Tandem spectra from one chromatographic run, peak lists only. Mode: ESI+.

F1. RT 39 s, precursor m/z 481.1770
319.1508:100 287.1228:32 449.1785:15 269.1119:12 269.1248:8 287.1399:5 320.1557:5 431.1656:4 288.1294:3 450.1882:3 126.0533:2 270.1282:2 154.0866:2 258.9463:2 251.1043:2

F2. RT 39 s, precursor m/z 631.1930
145.0491:100 253.0744:20 254.0815:20 271.0823:17 127.0352:16 153.0553:10 163.0620:10 128.0467:9 253.0583:9 614.2300:7 127.0439:6 173.0559:6 290.0957:6 421.1447:6 146.0522:6 271.1064:6 317.0221:6 288.1058:5 97.0272:5 132.1005:5 205.0511:5 289.1011:5 440.9451:5 613.2107:5 613.2309:5 631.1846:5

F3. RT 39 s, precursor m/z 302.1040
256.1299:100 114.0564:86 284.1229:85 239.0969:67 213.0811:56 225.1044:56 140.0667:52 195.1041:52 162.9778:51 254.1172:46 187.0809:44 185.0590:43 169.0994:37 129.9388:32 181.1265:30 144.0635:29 157.8987:29 166.0931:29 179.0839:29 183.0760:29 188.0003:29 239.1070:29 138.0672:28 170.1013:27 178.8780:27 186.0746:27 243.1156:27 114.0504:26

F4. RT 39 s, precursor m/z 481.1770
319.1496:100 287.1237:41 449.1785:17 269.1113:15 320.1543:14 269.1227:9 450.1792:3 449.2003:3 124.0703:3

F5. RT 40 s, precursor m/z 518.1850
159.0670:100 127.0395:72 113.0590:12 127.0503:9 160.0699:8 141.0534:6 109.0283:6 97.0251:6 187.0587:6 110.0652:5 321.1208:5 145.0528:4 143.0692:4 289.1113:3 243.0803:3 101.0651:3 97.0307:2 99.0418:2 85.0296:2 128.0384:2 275.0596:2 115.0482:2 303.1126:2

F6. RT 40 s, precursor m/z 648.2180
145.0529:100 127.0378:61 307.1021:39 145.0447:33 271.0879:29 253.0705:27 271.0782:23 163.0642:19 127.0447:17 289.0940:17 415.1250:16 308.1007:14 254.0725:10 127.0288:10 199.0714:9 324.1324:8 151.0738:8 97.0373:8 513.0721:7 97.0257:7 148.0574:7 202.0420:7 307.1237:6 316.9911:5 103.0364:5 146.0571:5 241.0744:5 129.0441:4

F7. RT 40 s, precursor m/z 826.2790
323.0967:100 253.0744:53 307.1024:33 145.0479:31 127.0386:26 323.1148:21 324.1163:20 341.1103:15 485.1461:15 308.1098:14 289.0934:13 271.0799:13 467.1381:12 271.0916:12 341.1231:11 373.1180:11 469.1545:10 133.0504:9 431.1285:8 403.1324:8 287.0786:7 487.1784:7 163.0605:7 69.0355:6 308.1288:6 808.0842:6 305.0734:6 145.0603:5

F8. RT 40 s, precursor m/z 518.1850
159.0655:100 127.0403:68 81.0356:11 113.0638:9 187.0603:5 69.0358:5 109.0262:5 163.0617:4 321.1240:4 97.0272:4 71.0488:4 111.0447:3 122.0380:3 160.0688:3 193.0487:3 141.0570:3 241.0721:3 295.0476:2 99.0485:2 146.0591:2 357.1296:2 129.0543:2

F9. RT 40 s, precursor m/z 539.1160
348.1410:100 311.9909:91 201.0445:86 174.9766:84 235.9824:81 304.9981:81 299.9047:77 140.8928:74 231.0459:56 239.1061:56 237.0957:51 523.7345:51 303.0685:49 205.0316:47 282.9719:47 285.0545:47 349.0068:47 98.0287:44 245.9846:44 377.1624:44 378.1602:44 448.9827:44 234.0870:42 249.0802:42 350.0818:42 360.7998:42 405.0785:42 427.0166:42

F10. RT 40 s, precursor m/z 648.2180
145.0497:100 127.0409:88 307.1020:49 253.0690:39 163.0636:24 146.0504:19 289.0938:16 97.0285:12 128.0414:11 385.1104:9 306.1115:9 440.5182:9 307.0866:8 241.0725:7 324.1307:7 162.0755:7 173.0433:7 289.1065:7 116.0782:7 179.0720:6 129.0607:6 253.0845:5 271.0889:5 469.1485:5 71.0446:5 271.1619:5 402.7553:5 229.0709:4

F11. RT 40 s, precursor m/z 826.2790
323.0932:100 485.1428:43 323.1078:41 341.1140:34 179.0554:33 307.1021:28 145.0618:23 173.0541:19 449.1279:19 145.0446:18 127.0399:16 145.0521:16 305.0754:15 826.2780:14 163.0569:13 289.0918:13 341.0992:12 163.0633:9 127.0448:9 413.1271:9 324.1030:9 648.2151:8 690.0328:8 695.1985:8 743.0588:8 235.0605:8 324.1230:8 419.1276:8

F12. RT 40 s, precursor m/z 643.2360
481.1969:100 482.2048:70 481.2162:52 482.1815:42 449.1762:42 611.2357:40 319.1588:29 162.0743:26 319.1439:25 320.1284:24 144.0704:23 611.2137:22 593.2427:19 324.1220:19 446.1674:17 482.1683:16 402.1349:15 144.0593:15 432.1519:15 584.2249:12 380.1580:12 129.0581:10 429.0860:10 612.2377:10 113.0639:9 404.1647:9 593.2178:9 600.2263:9

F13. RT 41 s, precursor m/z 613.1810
145.0497:100 127.0403:67 289.0921:18 127.0482:15 97.0259:15 271.0806:13 288.1330:13 307.1006:10 323.1079:9 254.0703:8 173.0432:8 163.0704:7 189.0925:7 153.0606:6 61.0338:6 162.0738:6 288.1052:6 595.1884:6 81.0318:6 85.0250:5 253.0670:5 469.1881:5 305.1247:5 594.2180:5 97.0184:5 252.0869:5 308.1139:5 367.0943:5

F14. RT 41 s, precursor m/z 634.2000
145.0517:100 127.0407:85 307.1017:63 253.0682:35 163.0611:34 253.0814:25 254.0793:15 128.0474:13 259.0869:12 329.0985:12 271.0785:11 173.0439:11 149.0422:11 103.0423:10 69.0393:10 149.0497:8 308.1025:8 85.0274:7 271.0884:7 311.1119:6 407.0950:6 229.0849:6 556.1760:6 455.1525:5 275.0910:5 308.1596:5 97.0309:5 121.0568:5

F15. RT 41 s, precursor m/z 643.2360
481.2048:100 482.1842:81 611.2335:35 482.2093:29 446.1696:22 542.0911:20 380.1662:15 324.1349:15 162.0722:15 319.1511:14 612.2493:13 380.1477:11 464.1938:10 449.1726:9 410.6898:8 450.1548:8 404.1760:8 251.1031:7 608.2078:6 254.0899:6 218.0999:6 289.0957:5 625.2173:5 173.0977:5 421.0504:5 546.0779:5 600.2994:5 338.1028:5

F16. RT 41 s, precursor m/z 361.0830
203.0603:100 203.0489:58 343.1023:26 163.0981:22 296.1611:22 169.0740:19 231.1047:18 116.0388:15 296.1239:15 132.8678:13 152.0454:13 81.0405:11 140.9909:10 127.0396:10 128.0522:10 208.9923:10 128.0428:10 238.1374:10 206.1447:9 199.1048:9 169.1033:8 198.0769:8 226.9400:8 284.9422:8 288.1528:8 316.0782:8 74.0640:8 155.0795:8

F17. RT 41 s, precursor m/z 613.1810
145.0501:100 127.0362:48 127.0453:33 307.1111:27 271.0886:17 253.0766:17 289.1115:15 97.0259:13 187.0684:12 209.0934:10 85.0319:10 241.0660:10 97.0342:9 269.0787:8 297.1191:8 163.0605:8 195.0704:7 403.9827:7 99.0438:7 335.0901:7 452.0500:7 272.1129:7 242.0755:6 403.1399:6 229.0707:6 289.0911:6 272.0895:5 415.1320:5

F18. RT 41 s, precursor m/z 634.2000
145.0493:100 307.1016:56 127.0397:50 253.0744:27 163.0623:19 271.0883:16 241.0734:11 289.1014:11 97.0276:11 149.0506:10 289.0866:9 128.0458:8 103.0397:8 308.1104:8 293.0980:7 256.0603:7 149.0442:6 109.0308:6 146.0563:6 217.0791:5 149.0341:5 229.0741:4 605.1962:3 195.0714:3 177.0604:3 283.0482:2 127.0673:2 311.1013:2

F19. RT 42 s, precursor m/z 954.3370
936.3181:100 954.3304:57 937.3223:37 324.1292:11 630.2231:9 938.3269:6

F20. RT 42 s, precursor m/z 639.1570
333.1282:100 171.0728:83 325.1381:65 479.1856:54 478.1782:54 200.0622:41 171.0834:35 333.0841:33 149.0473:32 199.9837:32 173.0899:30 127.0373:28 477.1642:25 612.2261:23 629.2568:22 129.0985:21 334.1372:21 558.1475:21 424.1845:18 257.0701:18 621.2360:18 289.0781:16 199.0594:16 146.9737:15 565.8621:15 604.1920:15 595.2603:14 622.2499:14

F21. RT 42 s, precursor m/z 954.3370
936.3230:100 954.3320:65 937.3177:29 630.2222:14 307.1026:7 937.3710:7 324.1391:5 324.1280:5 324.1153:4 163.0951:3 162.0847:3 469.1744:3 631.2324:3 271.0820:2 434.1532:2 469.1476:2 186.0849:2

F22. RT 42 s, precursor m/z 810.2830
307.1016:100 145.0498:23 253.0698:20 127.0388:18 271.0805:16 469.1541:12 289.0923:11 163.0592:9 451.1438:9 308.1057:8 433.1339:8 613.1970:7 241.0697:5 415.1283:3 254.0749:2 97.0293:2 385.1154:2

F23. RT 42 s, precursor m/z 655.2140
173.0916:100 349.1254:95 187.1089:77 169.0606:68 493.1676:55 187.0707:51 127.0390:25 145.0496:24 331.1194:23 169.0699:18 350.1332:17 349.1624:16 163.0590:13 313.1083:12 307.1005:12 271.0847:11 313.0969:11 493.2067:10 253.0805:8 331.1597:8 494.1715:7 325.1245:6 350.1201:6 253.0669:6 170.0633:6 97.0354:5 174.0918:5 511.1785:5

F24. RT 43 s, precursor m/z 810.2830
307.1015:100 253.0704:23 145.0500:18 127.0384:17 271.0806:14 289.0912:11 163.0612:10 433.1335:9 308.1045:9 469.1535:9 451.1434:8 613.1962:7 241.0724:5

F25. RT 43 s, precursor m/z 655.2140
173.0927:100 349.1244:86 187.0700:50 187.1085:47 169.0640:39 493.1647:33 169.0567:30 127.0379:23 331.1172:18 493.2017:17 307.1052:17 145.0540:12 313.1017:11 145.0459:9 350.1325:9 241.0746:9 253.0659:8 155.0802:8 163.0582:8 271.0801:7 475.1538:7 235.0694:6 159.0712:6 493.1347:6 469.1598:6 128.0491:5 349.1514:5 139.0530:5

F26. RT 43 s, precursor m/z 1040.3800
1040.3646:100 1022.3556:25 1023.3749:7 1023.3436:6 230.1126:3 410.1646:2 716.2739:2 230.1012:1 1024.3794:1 248.1064:1 163.0573:1 536.1982:1 614.2289:1 641.4978:1

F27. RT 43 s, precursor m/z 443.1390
281.1122:100 282.1192:10 204.0711:3

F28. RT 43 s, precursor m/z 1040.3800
1040.3668:100 1022.3504:20 1022.3800:10 1023.3643:10 410.1685:2 248.1111:2 230.0994:2 1024.3718:2 410.1847:1 494.1807:1 787.1931:1 716.2596:1 881.6220:1 994.2518:1

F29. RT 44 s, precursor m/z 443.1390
281.1127:100 282.1150:15 282.1287:5 250.9855:4 425.1818:3 97.0261:3 263.1110:2 426.1390:2 239.0101:2

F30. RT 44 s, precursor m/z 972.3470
307.1036:100 613.1964:36 577.1782:20 614.2032:20 433.1414:19 469.1540:16 613.2206:15 775.2573:14 451.1371:13 253.0682:12 289.0959:9 271.0845:9 614.1872:9 595.1890:9 757.2331:7 253.0783:7 832.2298:7 397.1303:6 659.1802:6 241.0700:6 955.3207:6 325.1214:5 127.0409:5 739.7157:5 145.0501:5 631.1955:5 376.3584:5 128.0457:4

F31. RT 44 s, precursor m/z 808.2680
307.1045:100 145.0503:60 127.0433:38 127.0371:35 289.0920:34 323.1107:26 97.0265:23 163.0533:21 163.0620:17 469.1737:14 253.0786:13 253.0666:12 451.1504:11 173.0507:9 401.1067:9 467.1265:9 241.0703:9 271.0858:9 385.1096:8 151.0388:8 481.1532:8 271.1077:8 291.1521:7 561.1923:7 790.2999:7 199.0654:7 324.1240:7 323.0934:6

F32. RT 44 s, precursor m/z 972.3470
307.1028:100 613.1976:65 614.2009:18 433.1377:17 469.1475:17 271.0818:14 577.1720:12 451.1425:11 289.0951:10 415.1161:8 972.3527:8 595.1826:8 308.1053:7 253.0726:7 614.2227:6 559.1708:6 739.2276:6 163.0633:5 415.1302:5 145.0524:5 452.1401:5 776.2568:4 523.1711:4 730.7020:3 385.1097:3 471.1797:3 691.2224:3 703.2023:3

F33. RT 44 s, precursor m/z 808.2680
307.1079:100 127.0383:33 271.0722:31 323.1016:23 145.0484:21 163.0694:19 308.1046:16 289.0947:15 253.0673:14 359.1635:14 127.0436:13 85.0335:12 468.1443:11 808.2573:10 181.0604:9 467.1619:8 294.6771:7 345.1291:7 757.2470:7 271.0889:7 311.6685:7 235.8825:6 162.0784:6 287.0774:6 471.1211:6 305.0762:6 433.1227:6 223.0594:6

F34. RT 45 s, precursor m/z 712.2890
406.2071:100 244.1532:16 407.2086:10 550.2465:8 407.2279:3 226.1427:2 245.1719:2 245.1572:2

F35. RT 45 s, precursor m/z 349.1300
173.0924:100 137.0690:22 155.0826:21 137.0797:11 109.0787:8 95.0598:3 174.0924:2 125.0686:2 125.0751:2

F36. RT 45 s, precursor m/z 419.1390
239.1017:100 401.1558:47 179.0814:31 240.1064:8 402.1585:7 161.0698:5 127.0419:5 257.1145:4 146.0579:3 147.0933:3 240.1191:3 174.9718:3 180.0914:3 191.0810:2 239.1802:2 240.0956:2 255.0988:2 222.0948:2 228.0256:2 313.0235:2

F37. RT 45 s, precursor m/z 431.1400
251.1032:100 269.1152:26 161.0714:24 191.0749:13 414.1635:11 270.1227:11 413.1767:11 413.1559:10 333.1129:9 342.0940:9 414.1425:9 324.1157:8 122.0623:8 222.0805:8 252.1128:7 203.0794:7 311.1222:7 384.1372:7 233.0991:6 129.0563:6 332.1321:6 367.1679:6 391.4774:5 396.1287:5 220.0903:5 105.0505:5 170.0639:5 122.0176:4

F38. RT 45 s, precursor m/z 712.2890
406.2070:100 244.1543:18 407.2100:10

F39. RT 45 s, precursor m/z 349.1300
173.0921:100 137.0754:20 155.0808:19 174.0959:10 155.0882:9 125.0709:5 137.0662:5 95.0642:4 109.0344:3 125.0798:2

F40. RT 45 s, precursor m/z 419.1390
239.1028:100 401.1532:88 179.0811:21 179.0900:21 401.1721:20 240.1036:8 226.0886:7 283.1337:7 179.0733:7 402.1541:7 257.1124:6 127.0452:6 244.1262:6 258.1342:6 179.0446:5 197.0916:5 144.0718:5 209.0934:5 346.0584:5 142.0164:5 149.1182:5 281.1115:5 187.1092:4 258.9363:4 357.1062:4 258.0956:4 390.1399:4 257.1236:4

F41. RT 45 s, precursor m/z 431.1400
251.1015:100 269.1146:54 251.1136:45 221.0966:28 161.0726:26 162.0765:26 145.0543:22 431.1407:21 233.0954:17 383.1455:16 251.0871:15 414.1497:11 413.1663:10 222.1065:10 135.0619:8 252.0989:8 122.0638:8 413.1537:8 209.0928:7 332.1401:7 173.0730:6 148.9662:6 195.0726:6 336.8173:5 203.0822:5 231.0480:5 252.1128:5 191.0814:5

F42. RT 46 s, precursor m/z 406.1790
244.1540:100 144.0659:12 245.1584:9 162.0763:9 226.1464:3

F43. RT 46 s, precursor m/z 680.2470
307.1032:100 127.0390:75 145.0489:65 241.0712:47 253.0719:38 271.0789:33 289.0924:30 163.0612:27 159.0650:21 433.1408:16 97.0280:14 469.1665:13 308.1083:13 271.0971:12 253.0813:12 146.0537:12 437.0201:10 173.0432:9 223.0637:9 113.0639:8 111.0450:8 109.0289:7 415.1186:7 469.1421:6 547.1558:6 141.0532:6 433.1243:6 577.1891:6

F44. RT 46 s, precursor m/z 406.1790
244.1539:100 144.0652:12 245.1569:9 162.0769:8 226.1441:3 127.0426:2

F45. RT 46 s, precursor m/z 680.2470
307.1028:100 145.0495:95 127.0388:58 253.0693:56 241.0695:49 289.0913:37 271.0764:26 159.0637:26 385.1108:22 163.0603:22 127.0492:21 271.0896:20 433.1385:17 97.0320:15 223.0638:15 141.0549:15 325.1155:13 111.0478:12 113.0628:12 97.0267:9 259.0779:9 254.0728:9 81.0361:9 272.0881:9 577.1877:9 415.1373:9 308.1020:8 397.1112:8

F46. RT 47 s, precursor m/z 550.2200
244.1530:100 406.2099:43 407.1969:22 205.0563:14 406.2255:13 375.0657:11 505.0959:11 305.1381:11 356.9352:10 244.1192:10 121.9655:9 127.0407:8 227.1089:7 407.2342:7 154.0517:6 364.0673:6 245.1110:6 342.1754:6 388.1946:6 440.1757:6 491.1403:6 245.1532:5 154.0870:5 242.1420:5 246.0072:5 287.1238:5 364.0975:5 377.0690:5

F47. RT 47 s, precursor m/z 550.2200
244.1530:100 406.2107:47 244.1644:39 407.2158:32 305.1498:17 329.0852:15 361.0187:14 245.1236:11 468.8448:11 245.1681:10 389.1486:9 532.1586:8 317.0967:7 391.4756:7 244.1124:6 127.0465:6 372.1596:6 100.1107:5 127.0367:5 436.3439:5 386.1368:5 162.0755:5 352.1681:5 374.2110:5 476.1018:5 245.0741:5 245.1094:5 273.0553:5

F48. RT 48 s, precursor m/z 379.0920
361.1082:100 174.0454:11 362.1132:11 347.1379:8 347.0956:6 229.1100:6 208.1084:5 118.0913:5 98.0643:4 252.1437:3 174.0186:3 354.7359:3 205.1004:3 251.8417:3 110.0743:2 139.9618:2 161.0054:2 274.0727:2 282.1109:2 97.0255:2 119.0548:2 317.1169:2 361.1715:2 362.1834:2

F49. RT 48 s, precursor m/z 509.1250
491.1356:100 329.0938:37 492.1289:35 204.0586:31 252.0956:29 127.0350:29 493.1442:29 227.0041:26 347.0851:25 273.1140:21 236.0552:20 96.0536:19 365.1122:18 187.0672:17 447.1419:17 169.0568:16 329.1334:15 281.1173:14 392.0876:14 347.0502:14 196.0274:13 197.9606:13 263.0806:13 347.1398:13 356.0875:13 347.1075:12 234.0745:12 309.9373:12

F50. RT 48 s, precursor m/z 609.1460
303.0676:100 447.1503:17 491.1412:13 304.0778:13 302.1430:11 490.1263:11 293.1189:10 203.1055:10 449.1827:10 470.7967:10 294.0718:9 97.0288:8 302.9903:8 480.1467:8 514.6077:7 316.9409:7 435.1507:7 591.2791:7 285.1028:7 477.3132:7 412.0490:7 187.0631:6 256.0808:6 69.0373:6 281.0392:6 523.0575:6 285.1126:6 427.7076:6

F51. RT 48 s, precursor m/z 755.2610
737.2518:100 737.2791:55 738.2788:27 269.1136:26 431.1744:25 738.2497:22 269.1249:15 449.1737:11 271.0866:11 671.2069:10 431.1526:9 739.2667:9 269.1029:7 222.0804:7 440.4265:7 287.1365:6 432.1757:5 444.1024:5 592.5012:4 720.2394:4 251.1238:4 540.1929:4 288.1317:4 643.6834:4 386.1515:3 679.2215:3 741.7310:3 127.0380:3

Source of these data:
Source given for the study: cover crops
Preparation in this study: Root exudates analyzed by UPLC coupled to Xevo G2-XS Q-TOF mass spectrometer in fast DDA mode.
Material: root exudate
Title: CoverCrop RootExudates LCMS/MS DDA
